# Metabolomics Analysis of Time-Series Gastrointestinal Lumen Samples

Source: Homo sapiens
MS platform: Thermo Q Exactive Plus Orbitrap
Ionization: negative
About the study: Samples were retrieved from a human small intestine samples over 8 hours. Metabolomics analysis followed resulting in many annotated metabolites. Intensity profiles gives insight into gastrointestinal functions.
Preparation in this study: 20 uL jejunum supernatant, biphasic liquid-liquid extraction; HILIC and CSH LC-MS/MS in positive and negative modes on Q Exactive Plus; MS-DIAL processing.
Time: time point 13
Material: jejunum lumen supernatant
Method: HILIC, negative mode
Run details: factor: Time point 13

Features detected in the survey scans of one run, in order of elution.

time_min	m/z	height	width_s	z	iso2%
8.37	302.135	1.2e5	3	-	-
8.37	259.081	1.1e5	4	-	-
8.38	116.927	1.6e5	26	-	-
8.38	116.034	1.3e5	3	-	-
8.39	373.172	5.5e5	4	1	-
8.39	74.023	5.3e5	3	1	-
8.39	89.023	5.0e5	10	-	-
8.39	252.024	1.9e5	3	-	-
8.39	320.064	1.3e5	3	-	-
8.39	380.145	1.0e5	3	1	-
8.39	259.090	3.7e5	3	1	-
8.39	94.979	3.3e5	2	-	-
8.39	298.113	2.7e5	3	1	-
8.39	186.037	2.6e5	5	-	-
8.39	316.150	2.2e5	3	1	-
8.39	345.177	1.9e5	4	-	-
8.39	460.166	1.5e5	4	1	-
8.39	291.048	1.4e5	7	-	-
8.39	122.074	1.2e5	3	-	-
8.39	307.102	1.1e5	11	-	-
8.39	230.042	1.1e5	3	-	-
8.39	264.122	9.6e4	3	-	-
8.40	175.023	7.6e5	42	-	-
8.40	249.061	5.9e5	3	1	-
8.40	171.076	5.8e5	2	1	-
8.40	133.049	5.0e5	14	-	-
8.40	346.161	2.8e5	2	1	-
8.40	258.978	2.4e5	3	-	-
8.40	267.145	2.3e5	4	1	-
8.40	119.033	1.5e5	6	-	-
8.40	308.124	1.1e5	2	-	-
8.40	291.071	1.1e5	14	-	-
8.41	75.007	3.9e5	5	-	-
8.41	242.114	1.0e5	3	-	-
8.41	182.056	9.6e4	3	-	-
8.42	74.023	4.8e5	3	-	-
8.42	265.056	4.8e5	3	1	-
8.42	259.012	1.5e5	3	-	-
8.42	267.098	7.1e5	3	1	-
8.43	119.033	1.3e5	2	-	-
8.43	385.135	1.2e5	3	-	-
8.44	388.183	3.6e5	3	1	-
8.44	274.140	4.6e5	6	1	-
8.44	371.118	2.1e5	3	1	-
8.44	367.138	2.0e5	3	1	32
8.44	210.007	1.9e5	2	-	-
8.44	255.061	1.3e5	2	-	-
8.44	421.172	1.2e5	4	1	-
8.44	443.153	1.1e5	3	-	-
8.44	502.193	9.3e4	3	-	-
8.46	309.108	7.2e5	3	1	-
8.46	260.124	2.9e5	3	1	-
8.46	160.060	1.0e5	3	-	-
8.47	302.135	3.6e5	7	1	-
8.47	295.092	5.8e5	3	1	-
8.47	112.984	4.2e5	9	-	-
8.47	230.114	3.4e5	3	1	-
8.47	294.109	2.1e5	3	1	-
8.48	288.119	1.7e5	3	1	-
8.48	372.187	1.4e5	3	1	-
8.49	101.023	2.0e5	1	-	-
8.49	263.106	1.6e5	3	-	-
8.50	545.218	2.1e5	3	1	-
8.51	316.150	5.9e5	2	1	-
8.51	464.177	3.1e5	3	1	-
8.51	318.166	2.2e5	3	1	-
8.51	399.187	1.9e5	3	1	-
8.51	295.102	1.9e5	3	-	-
8.51	301.151	1.7e5	4	-	-
8.51	379.081	4.1e5	6	1	-
8.51	105.018	2.8e5	5	-	-
8.51	221.065	2.6e5	4	1	-
8.51	387.187	2.4e5	3	-	-
8.51	131.033	2.1e5	17	-	-
8.51	251.076	2.0e5	4	-	-
8.51	309.021	1.7e5	9	-	-
8.51	119.033	1.5e5	8	-	-
8.51	409.095	1.4e5	4	1	-
8.51	157.930	9.3e4	25	-	-
8.52	89.023	5.7e5	10	-	-
8.52	101.023	2.8e5	4	-	-
8.52	332.145	2.6e5	2	1	-
8.52	346.161	2.6e5	3	1	-
8.52	187.035	1.1e5	3	-	-
8.52	214.048	1.0e5	3	-	-
8.53	224.076	4.5e5	4	1	-
8.53	337.077	1.4e5	3	1	-
8.53	365.145	1.4e5	2	1	-
8.54	267.098	1.8e5	3	1	-
8.54	229.045	1.7e5	3	1	-
8.54	233.929	1.3e5	31	-	-
8.54	143.950	1.1e5	26	-	-
8.55	232.930	5.3e5	42	1	-
8.55	453.100	3.4e5	7	-	-
8.55	623.203	3.3e5	3	1	8
8.55	229.936	2.8e5	42	-	-
8.55	378.088	2.0e5	6	-	-
8.55	188.940	1.7e5	42	-	-
8.55	505.176	1.5e5	6	1	-
8.55	629.251	1.4e5	3	1	-
